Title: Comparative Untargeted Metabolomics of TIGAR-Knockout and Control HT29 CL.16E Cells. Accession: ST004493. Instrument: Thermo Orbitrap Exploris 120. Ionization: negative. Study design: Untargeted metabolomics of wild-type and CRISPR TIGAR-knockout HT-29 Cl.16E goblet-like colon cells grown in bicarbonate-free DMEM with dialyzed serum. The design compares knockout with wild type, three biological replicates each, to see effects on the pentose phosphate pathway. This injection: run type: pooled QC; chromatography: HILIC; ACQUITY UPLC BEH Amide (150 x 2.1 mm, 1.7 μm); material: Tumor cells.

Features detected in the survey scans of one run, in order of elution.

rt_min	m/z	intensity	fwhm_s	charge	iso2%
1.85	101.036	1.3e5	2	-	-
1.85	98.949	1.1e5	5	-	-
1.85	109.942	6.3e5	4	-	-
1.85	96.922	4.7e5	4	-	-
1.85	72.943	1.8e5	4	-	-
1.85	105.989	9.2e4	6	-	-
1.86	76.970	1.5e5	2	-	-
1.88	79.957	2.6e5	5	-	-
1.88	121.016	2.4e5	7	-	-
1.88	111.937	2.4e5	3	-	-
1.88	144.045	1.4e5	18	1	-
1.88	126.905	1.3e5	6	-	-
1.88	79.018	9.8e4	18	-	-
1.88	78.919	8.1e4	5	-	-
1.88	96.922	5.0e5	4	-	-
1.88	86.000	2.2e5	3	-	-
1.88	135.895	1.4e5	3	-	-
1.88	95.976	1.4e5	4	-	-
1.88	98.025	9.7e4	4	-	-
1.89	136.026	1.9e5	5	-	-
1.89	111.020	9.2e4	4	-	-
1.89	135.939	9.3e4	7	-	-
1.89	117.929	9.2e4	16	1	-
1.90	98.967	6.0e5	2	-	-
1.90	80.002	2.0e5	4	-	-
1.90	85.004	1.4e5	6	-	-
1.91	109.942	6.9e5	3	-	-
1.91	111.937	2.7e5	2	1	-
1.91	80.965	1.7e5	9	-	-
1.91	92.025	1.6e5	18	-	-
1.92	70.946	2.4e5	5	-	-
1.92	101.036	1.9e5	4	-	-
1.92	89.024	1.3e5	4	-	-
1.92	83.025	8.7e4	11	-	-
1.92	111.031	1.6e5	6	-	-
1.92	118.016	1.6e5	5	-	-
1.92	76.970	1.4e5	5	-	-
1.93	94.981	6.8e5	5	-	-
1.93	86.000	2.0e5	2	-	-
1.93	118.005	9.5e4	22	-	-
1.93	109.942	7.2e5	2	-	-
1.93	112.015	3.5e5	14	-	-
1.93	135.895	1.2e5	3	-	-
1.94	111.937	2.8e5	2	-	-
1.94	109.016	1.5e5	7	-	-
1.94	95.976	1.3e5	2	-	-
1.94	79.957	2.3e5	1	-	-
1.94	80.002	2.0e5	2	-	-
1.95	98.949	1.2e5	4	-	-
1.95	87.009	7.2e5	16	-	-
1.95	98.967	6.0e5	3	-	-
1.96	123.902	2.2e5	11	-	-
1.96	126.905	1.5e5	5	-	-
1.96	93.009	8.2e4	9	-	-
1.96	101.036	2.3e5	4	-	-
1.96	112.999	1.3e5	11	-	-
1.96	85.066	8.7e4	20	-	-
1.97	121.016	2.5e5	8	-	-
1.98	80.002	2.0e5	2	-	-
1.98	111.031	1.5e5	4	1	-
1.98	76.970	1.3e5	9	-	-
1.98	119.947	1.1e5	3	-	-
1.98	70.946	2.4e5	4	-	-
1.98	72.943	2.0e5	4	-	-
1.99	98.967	5.8e5	6	-	-
1.99	72.993	2.5e5	12	-	-
1.99	98.025	1.0e5	4	-	-
1.99	99.009	2.3e5	2	-	-
1.99	135.895	1.3e5	3	1	-
2.00	109.942	7.7e5	3	-	-
2.00	111.937	2.9e5	5	-	-
2.00	80.002	2.0e5	3	-	-
2.01	79.957	2.1e5	5	-	-
2.01	90.010	1.2e5	35	-	-
2.01	83.025	9.4e4	5	-	-
2.01	135.938	8.5e4	10	-	-
2.02	72.993	2.6e5	3	-	-
2.02	86.000	2.1e5	5	-	-
2.02	124.972	1.4e5	13	-	-
2.02	129.061	1.2e5	12	-	-
2.02	125.036	8.7e4	13	-	-
2.02	110.899	3.8e5	27	-	-
2.03	96.922	4.8e5	6	-	-
2.03	112.016	2.9e5	1	-	-
2.03	119.947	1.2e5	2	-	-
2.03	139.938	6.9e5	15	-	-
2.03	80.965	1.4e5	2	-	-
2.03	98.949	1.2e5	6	-	-
2.03	105.989	7.9e4	10	-	-
2.04	121.016	2.7e5	8	-	-
2.04	70.946	2.5e5	3	-	-
2.04	136.026	1.9e5	4	-	-
2.04	80.002	1.9e5	1	-	-
2.04	85.004	1.4e5	7	-	-
2.05	109.942	8.6e5	4	-	-
2.05	135.042	3.5e5	16	-	-
2.05	111.937	3.2e5	3	-	-
2.05	117.021	1.6e5	64	-	-
2.06	80.002	2.0e5	2	-	-
2.06	92.025	1.2e5	4	1	-
